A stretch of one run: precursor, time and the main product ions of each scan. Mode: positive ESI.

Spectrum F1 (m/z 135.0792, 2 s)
Peak: 56.037, Intensity: 21 / Peak: 83.024, Intensity: 29 / Peak: 84.032, Intensity: 112 / Peak: 93.045, Intensity: 999 / Peak: 94.053, Intensity: 795 / Peak: 95.061, Intensity: 32 / Peak: 107.086, Intensity: 47 / Peak: 135.079, Intensity: 608

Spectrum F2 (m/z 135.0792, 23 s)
Peak: 83.024, Intensity: 28 / Peak: 84.032, Intensity: 116 / Peak: 93.045, Intensity: 999 / Peak: 94.053, Intensity: 869 / Peak: 95.061, Intensity: 26 / Peak: 135.079, Intensity: 618

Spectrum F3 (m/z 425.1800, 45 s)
Peak: 120.080, Intensity: 38 / Peak: 139.039, Intensity: 113 / Peak: 140.042, Intensity: 33 / Peak: 140.068, Intensity: 45 / Peak: 209.080, Intensity: 103 / Peak: 209.127, Intensity: 208 / Peak: 239.088, Intensity: 56 / Peak: 240.884, Intensity: 29 / Peak: 241.106, Intensity: 45 / Peak: 425.179, Intensity: 999

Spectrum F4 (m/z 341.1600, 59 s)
Peak: 114.091, Intensity: 36 / Peak: 143.107, Intensity: 25 / Peak: 181.084, Intensity: 839 / Peak: 182.087, Intensity: 76 / Peak: 183.099, Intensity: 936 / Peak: 199.065, Intensity: 24 / Peak: 217.074, Intensity: 25 / Peak: 261.105, Intensity: 101 / Peak: 323.147, Intensity: 86 / Peak: 341.157, Intensity: 999

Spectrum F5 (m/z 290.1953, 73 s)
Peak: 84.960, Intensity: 72 / Peak: 109.065, Intensity: 153 / Peak: 123.044, Intensity: 538 / Peak: 139.039, Intensity: 999 / Peak: 147.044, Intensity: 185 / Peak: 151.076, Intensity: 224 / Peak: 165.055, Intensity: 126 / Peak: 209.118, Intensity: 136 / Peak: 237.113, Intensity: 152 / Peak: 248.901, Intensity: 166

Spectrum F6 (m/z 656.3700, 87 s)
Peak: 70.065, Intensity: 235 / Peak: 169.098, Intensity: 108 / Peak: 173.129, Intensity: 167 / Peak: 187.108, Intensity: 999 / Peak: 199.108, Intensity: 99 / Peak: 201.124, Intensity: 113 / Peak: 258.146, Intensity: 39 / Peak: 270.143, Intensity: 88 / Peak: 302.170, Intensity: 40 / Peak: 355.199, Intensity: 234

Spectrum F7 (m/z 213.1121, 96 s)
Peak: 93.070, Intensity: 422 / Peak: 95.086, Intensity: 438 / Peak: 107.086, Intensity: 443 / Peak: 135.081, Intensity: 924 / Peak: 140.047, Intensity: 492 / Peak: 149.096, Intensity: 427 / Peak: 153.091, Intensity: 999 / Peak: 155.070, Intensity: 664 / Peak: 195.102, Intensity: 599 / Peak: 213.110, Intensity: 677

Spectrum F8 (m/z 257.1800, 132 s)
Peak: 85.065, Intensity: 68 / Peak: 99.044, Intensity: 130 / Peak: 111.081, Intensity: 999 / Peak: 121.101, Intensity: 64 / Peak: 123.081, Intensity: 61 / Peak: 125.096, Intensity: 133 / Peak: 141.091, Intensity: 72 / Peak: 163.112, Intensity: 71 / Peak: 181.123, Intensity: 76 / Peak: 221.154, Intensity: 90

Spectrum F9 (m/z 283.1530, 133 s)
Peak: 95.049, Intensity: 121 / Peak: 99.044, Intensity: 143 / Peak: 109.065, Intensity: 73 / Peak: 111.081, Intensity: 57 / Peak: 139.076, Intensity: 83 / Peak: 205.123, Intensity: 66 / Peak: 223.133, Intensity: 55 / Peak: 247.133, Intensity: 94 / Peak: 265.142, Intensity: 245 / Peak: 283.152, Intensity: 999

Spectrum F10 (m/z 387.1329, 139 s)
Peak: 213.044, Intensity: 233 / Peak: 231.054, Intensity: 999 / Peak: 232.058, Intensity: 49 / Peak: 249.065, Intensity: 398 / Peak: 254.070, Intensity: 20 / Peak: 387.133, Intensity: 270

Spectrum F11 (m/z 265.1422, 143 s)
Peak: 85.065, Intensity: 118 / Peak: 93.070, Intensity: 98 / Peak: 99.044, Intensity: 151 / Peak: 109.065, Intensity: 59 / Peak: 121.101, Intensity: 74 / Peak: 187.112, Intensity: 57 / Peak: 205.123, Intensity: 82 / Peak: 207.102, Intensity: 56 / Peak: 247.133, Intensity: 90 / Peak: 265.141, Intensity: 999

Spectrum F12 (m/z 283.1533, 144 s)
Peak: 99.044, Intensity: 999 / Peak: 109.065, Intensity: 259 / Peak: 123.081, Intensity: 287 / Peak: 165.091, Intensity: 239 / Peak: 183.102, Intensity: 288 / Peak: 205.123, Intensity: 324 / Peak: 225.112, Intensity: 310 / Peak: 247.133, Intensity: 427 / Peak: 265.143, Intensity: 885 / Peak: 283.152, Intensity: 592

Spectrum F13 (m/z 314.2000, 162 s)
Peak: 95.086, Intensity: 575 / Peak: 99.044, Intensity: 857 / Peak: 109.065, Intensity: 661 / Peak: 111.080, Intensity: 489 / Peak: 123.080, Intensity: 586 / Peak: 125.060, Intensity: 742 / Peak: 125.096, Intensity: 499 / Peak: 209.117, Intensity: 477 / Peak: 269.138, Intensity: 572 / Peak: 314.197, Intensity: 999

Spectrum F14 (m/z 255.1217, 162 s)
Peak: 81.070, Intensity: 380 / Peak: 99.044, Intensity: 578 / Peak: 109.065, Intensity: 578 / Peak: 121.101, Intensity: 499 / Peak: 191.107, Intensity: 480 / Peak: 219.103, Intensity: 607 / Peak: 219.138, Intensity: 596 / Peak: 237.112, Intensity: 413 / Peak: 237.148, Intensity: 444 / Peak: 255.121, Intensity: 999

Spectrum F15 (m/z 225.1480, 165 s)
Peak: 71.050, Intensity: 189 / Peak: 99.044, Intensity: 278 / Peak: 137.096, Intensity: 281 / Peak: 149.096, Intensity: 210 / Peak: 161.096, Intensity: 110 / Peak: 165.128, Intensity: 118 / Peak: 189.091, Intensity: 201 / Peak: 189.128, Intensity: 130 / Peak: 207.138, Intensity: 999 / Peak: 225.147, Intensity: 697

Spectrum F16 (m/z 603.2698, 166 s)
Peak: 227.059, Intensity: 148 / Peak: 245.070, Intensity: 934 / Peak: 246.073, Intensity: 36 / Peak: 263.080, Intensity: 544 / Peak: 415.164, Intensity: 999 / Peak: 416.167, Intensity: 67

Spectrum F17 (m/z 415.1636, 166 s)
Peak: 227.059, Intensity: 272 / Peak: 245.070, Intensity: 999 / Peak: 246.073, Intensity: 43 / Peak: 263.080, Intensity: 558 / Peak: 264.084, Intensity: 26 / Peak: 268.086, Intensity: 26 / Peak: 415.164, Intensity: 308

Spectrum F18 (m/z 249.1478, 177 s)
Peak: 99.044, Intensity: 123 / Peak: 131.086, Intensity: 244 / Peak: 145.101, Intensity: 263 / Peak: 171.117, Intensity: 313 / Peak: 173.096, Intensity: 238 / Peak: 185.133, Intensity: 99 / Peak: 189.128, Intensity: 135 / Peak: 191.107, Intensity: 356 / Peak: 231.138, Intensity: 243 / Peak: 249.147, Intensity: 999

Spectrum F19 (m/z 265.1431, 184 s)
Peak: 93.070, Intensity: 120 / Peak: 99.044, Intensity: 151 / Peak: 109.065, Intensity: 110 / Peak: 123.081, Intensity: 96 / Peak: 135.081, Intensity: 101 / Peak: 187.112, Intensity: 107 / Peak: 189.112, Intensity: 100 / Peak: 205.123, Intensity: 157 / Peak: 247.133, Intensity: 235 / Peak: 265.142, Intensity: 999

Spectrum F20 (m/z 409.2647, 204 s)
Peak: 85.065, Intensity: 608 / Peak: 95.049, Intensity: 491 / Peak: 95.086, Intensity: 493 / Peak: 99.044, Intensity: 999 / Peak: 107.086, Intensity: 722 / Peak: 109.065, Intensity: 779 / Peak: 123.081, Intensity: 710 / Peak: 125.096, Intensity: 985 / Peak: 149.096, Intensity: 469 / Peak: 165.091, Intensity: 499

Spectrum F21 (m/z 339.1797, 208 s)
Peak: 93.070, Intensity: 273 / Peak: 95.086, Intensity: 330 / Peak: 99.044, Intensity: 378 / Peak: 107.086, Intensity: 352 / Peak: 109.065, Intensity: 350 / Peak: 123.081, Intensity: 269 / Peak: 125.096, Intensity: 303 / Peak: 165.091, Intensity: 269 / Peak: 321.169, Intensity: 338 / Peak: 339.178, Intensity: 999

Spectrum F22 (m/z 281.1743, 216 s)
Peak: 81.070, Intensity: 566 / Peak: 95.086, Intensity: 452 / Peak: 99.044, Intensity: 479 / Peak: 107.086, Intensity: 543 / Peak: 123.081, Intensity: 506 / Peak: 135.080, Intensity: 494 / Peak: 137.096, Intensity: 472 / Peak: 245.153, Intensity: 510 / Peak: 263.164, Intensity: 819 / Peak: 281.173, Intensity: 999

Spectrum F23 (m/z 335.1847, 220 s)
Peak: 81.070, Intensity: 216 / Peak: 95.086, Intensity: 185 / Peak: 107.086, Intensity: 222 / Peak: 111.081, Intensity: 180 / Peak: 121.101, Intensity: 162 / Peak: 123.081, Intensity: 183 / Peak: 125.096, Intensity: 269 / Peak: 135.081, Intensity: 171 / Peak: 317.174, Intensity: 172 / Peak: 335.183, Intensity: 999

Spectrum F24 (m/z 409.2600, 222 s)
Peak: 85.065, Intensity: 222 / Peak: 95.049, Intensity: 208 / Peak: 95.086, Intensity: 223 / Peak: 99.044, Intensity: 381 / Peak: 107.086, Intensity: 291 / Peak: 109.065, Intensity: 289 / Peak: 119.086, Intensity: 199 / Peak: 123.081, Intensity: 278 / Peak: 125.096, Intensity: 306 / Peak: 409.257, Intensity: 999

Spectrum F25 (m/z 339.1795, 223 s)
Peak: 99.044, Intensity: 669 / Peak: 107.086, Intensity: 999 / Peak: 109.065, Intensity: 702 / Peak: 123.081, Intensity: 694 / Peak: 125.096, Intensity: 657 / Peak: 149.096, Intensity: 658 / Peak: 167.107, Intensity: 961 / Peak: 195.102, Intensity: 761 / Peak: 303.159, Intensity: 828 / Peak: 339.178, Intensity: 815

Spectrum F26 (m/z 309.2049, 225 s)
Peak: 99.044, Intensity: 767 / Peak: 109.065, Intensity: 402 / Peak: 109.101, Intensity: 579 / Peak: 123.081, Intensity: 565 / Peak: 127.112, Intensity: 648 / Peak: 205.123, Intensity: 601 / Peak: 223.133, Intensity: 407 / Peak: 273.185, Intensity: 426 / Peak: 291.195, Intensity: 815 / Peak: 309.204, Intensity: 999

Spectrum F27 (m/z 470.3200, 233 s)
Peak: 95.086, Intensity: 637 / Peak: 99.044, Intensity: 817 / Peak: 102.091, Intensity: 999 / Peak: 107.086, Intensity: 757 / Peak: 109.065, Intensity: 690 / Peak: 125.096, Intensity: 817 / Peak: 127.076, Intensity: 645 / Peak: 153.092, Intensity: 624 / Peak: 167.107, Intensity: 688 / Peak: 183.102, Intensity: 664

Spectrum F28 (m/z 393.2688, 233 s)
Peak: 71.050, Intensity: 387 / Peak: 95.086, Intensity: 441 / Peak: 99.044, Intensity: 642 / Peak: 107.086, Intensity: 540 / Peak: 109.065, Intensity: 441 / Peak: 121.101, Intensity: 404 / Peak: 123.081, Intensity: 488 / Peak: 125.096, Intensity: 709 / Peak: 149.024, Intensity: 408 / Peak: 393.265, Intensity: 999

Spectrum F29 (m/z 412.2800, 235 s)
Peak: 83.086, Intensity: 714 / Peak: 89.060, Intensity: 769 / Peak: 95.086, Intensity: 799 / Peak: 99.044, Intensity: 848 / Peak: 107.086, Intensity: 691 / Peak: 123.081, Intensity: 673 / Peak: 125.096, Intensity: 800 / Peak: 161.096, Intensity: 643 / Peak: 189.091, Intensity: 999 / Peak: 341.248, Intensity: 686

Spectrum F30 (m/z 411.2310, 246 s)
Peak: 81.070, Intensity: 118 / Peak: 99.044, Intensity: 145 / Peak: 107.086, Intensity: 138 / Peak: 109.065, Intensity: 113 / Peak: 121.101, Intensity: 109 / Peak: 123.081, Intensity: 136 / Peak: 125.096, Intensity: 156 / Peak: 155.144, Intensity: 140 / Peak: 205.123, Intensity: 112 / Peak: 411.235, Intensity: 999

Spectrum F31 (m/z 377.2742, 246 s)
Peak: 81.070, Intensity: 617 / Peak: 85.065, Intensity: 577 / Peak: 93.070, Intensity: 691 / Peak: 95.086, Intensity: 843 / Peak: 99.044, Intensity: 642 / Peak: 107.086, Intensity: 830 / Peak: 121.101, Intensity: 616 / Peak: 123.081, Intensity: 601 / Peak: 125.096, Intensity: 999 / Peak: 127.112, Intensity: 587

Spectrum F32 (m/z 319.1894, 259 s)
Peak: 81.070, Intensity: 250 / Peak: 95.086, Intensity: 341 / Peak: 107.086, Intensity: 238 / Peak: 109.101, Intensity: 216 / Peak: 149.096, Intensity: 224 / Peak: 165.091, Intensity: 999 / Peak: 203.107, Intensity: 216 / Peak: 283.168, Intensity: 223 / Peak: 301.179, Intensity: 410 / Peak: 319.188, Intensity: 803

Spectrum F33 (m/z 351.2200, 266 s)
Peak: 81.070, Intensity: 798 / Peak: 93.070, Intensity: 661 / Peak: 95.086, Intensity: 916 / Peak: 99.044, Intensity: 712 / Peak: 107.086, Intensity: 695 / Peak: 119.086, Intensity: 620 / Peak: 121.101, Intensity: 731 / Peak: 123.081, Intensity: 675 / Peak: 125.096, Intensity: 704 / Peak: 333.206, Intensity: 999

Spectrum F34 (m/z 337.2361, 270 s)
Peak: 81.070, Intensity: 237 / Peak: 93.070, Intensity: 148 / Peak: 95.086, Intensity: 190 / Peak: 107.086, Intensity: 245 / Peak: 121.101, Intensity: 159 / Peak: 123.081, Intensity: 165 / Peak: 125.096, Intensity: 155 / Peak: 171.138, Intensity: 159 / Peak: 319.227, Intensity: 154 / Peak: 337.235, Intensity: 999

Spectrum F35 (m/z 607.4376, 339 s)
Peak: 81.070, Intensity: 763 / Peak: 89.060, Intensity: 781 / Peak: 93.070, Intensity: 827 / Peak: 95.086, Intensity: 896 / Peak: 107.086, Intensity: 961 / Peak: 109.101, Intensity: 847 / Peak: 121.101, Intensity: 806 / Peak: 135.117, Intensity: 618 / Peak: 137.133, Intensity: 576 / Peak: 607.440, Intensity: 999

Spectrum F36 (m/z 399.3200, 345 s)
Peak: 69.069, Intensity: 47 / Peak: 81.069, Intensity: 60 / Peak: 95.084, Intensity: 95 / Peak: 97.100, Intensity: 45 / Peak: 109.100, Intensity: 80 / Peak: 135.081, Intensity: 44 / Peak: 203.143, Intensity: 130 / Peak: 341.285, Intensity: 999 / Peak: 342.288, Intensity: 107 / Peak: 381.316, Intensity: 77

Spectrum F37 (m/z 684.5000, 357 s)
Peak: 57.070, Intensity: 736 / Peak: 81.070, Intensity: 959 / Peak: 95.086, Intensity: 976 / Peak: 107.086, Intensity: 693 / Peak: 109.101, Intensity: 801 / Peak: 125.096, Intensity: 679 / Peak: 149.096, Intensity: 803 / Peak: 167.107, Intensity: 716 / Peak: 183.102, Intensity: 999 / Peak: 227.128, Intensity: 782

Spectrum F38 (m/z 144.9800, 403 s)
Peak: 62.930, Intensity: 172 / Peak: 103.956, Intensity: 112 / Peak: 121.966, Intensity: 999 / Peak: 144.982, Intensity: 78

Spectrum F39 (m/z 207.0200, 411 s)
Peak: 73.065, Intensity: 107 / Peak: 115.964, Intensity: 999 / Peak: 116.053, Intensity: 37 / Peak: 116.972, Intensity: 35 / Peak: 133.975, Intensity: 365 / Peak: 137.082, Intensity: 53 / Peak: 156.991, Intensity: 76 / Peak: 165.113, Intensity: 40 / Peak: 165.991, Intensity: 77 / Peak: 184.002, Intensity: 146

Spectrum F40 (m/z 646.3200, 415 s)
Peak: 59.050, Intensity: 164 / Peak: 98.984, Intensity: 49 / Peak: 115.964, Intensity: 999 / Peak: 133.975, Intensity: 311 / Peak: 156.991, Intensity: 390 / Peak: 213.932, Intensity: 656 / Peak: 231.942, Intensity: 441 / Peak: 236.948, Intensity: 733 / Peak: 254.959, Intensity: 167 / Peak: 425.271, Intensity: 84

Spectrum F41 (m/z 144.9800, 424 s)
Peak: 62.930, Intensity: 157 / Peak: 103.956, Intensity: 110 / Peak: 121.966, Intensity: 999 / Peak: 144.982, Intensity: 66

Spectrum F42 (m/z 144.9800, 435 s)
Peak: 62.930, Intensity: 173 / Peak: 103.956, Intensity: 120 / Peak: 121.966, Intensity: 999 / Peak: 144.982, Intensity: 62

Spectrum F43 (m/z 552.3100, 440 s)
Peak: 59.050, Intensity: 25 / Peak: 81.070, Intensity: 20 / Peak: 87.044, Intensity: 109 / Peak: 88.048, Intensity: 21 / Peak: 95.086, Intensity: 33 / Peak: 133.102, Intensity: 22 / Peak: 142.939, Intensity: 999 / Peak: 428.148, Intensity: 20

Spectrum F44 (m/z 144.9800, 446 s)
Peak: 62.930, Intensity: 174 / Peak: 103.956, Intensity: 117 / Peak: 121.966, Intensity: 999 / Peak: 144.982, Intensity: 65

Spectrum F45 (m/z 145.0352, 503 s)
Peak: 56.965, Intensity: 35 / Peak: 84.960, Intensity: 999 / Peak: 85.963, Intensity: 29 / Peak: 97.008, Intensity: 39 / Peak: 100.112, Intensity: 31 / Peak: 102.970, Intensity: 250 / Peak: 120.981, Intensity: 125 / Peak: 121.966, Intensity: 146 / Peak: 122.019, Intensity: 543

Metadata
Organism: Homo sapiens
Mass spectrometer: Q Exactive
Preparation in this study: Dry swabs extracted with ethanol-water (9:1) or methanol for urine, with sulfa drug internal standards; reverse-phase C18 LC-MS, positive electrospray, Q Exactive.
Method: C18 positive ESI, Q Exactive
Material: vagina
Clinical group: healthy
Extract: ethanol-water (9:1)
Project: Amerindians UrbanizationGradient
Tags: feces, urine, skin, urban
Repository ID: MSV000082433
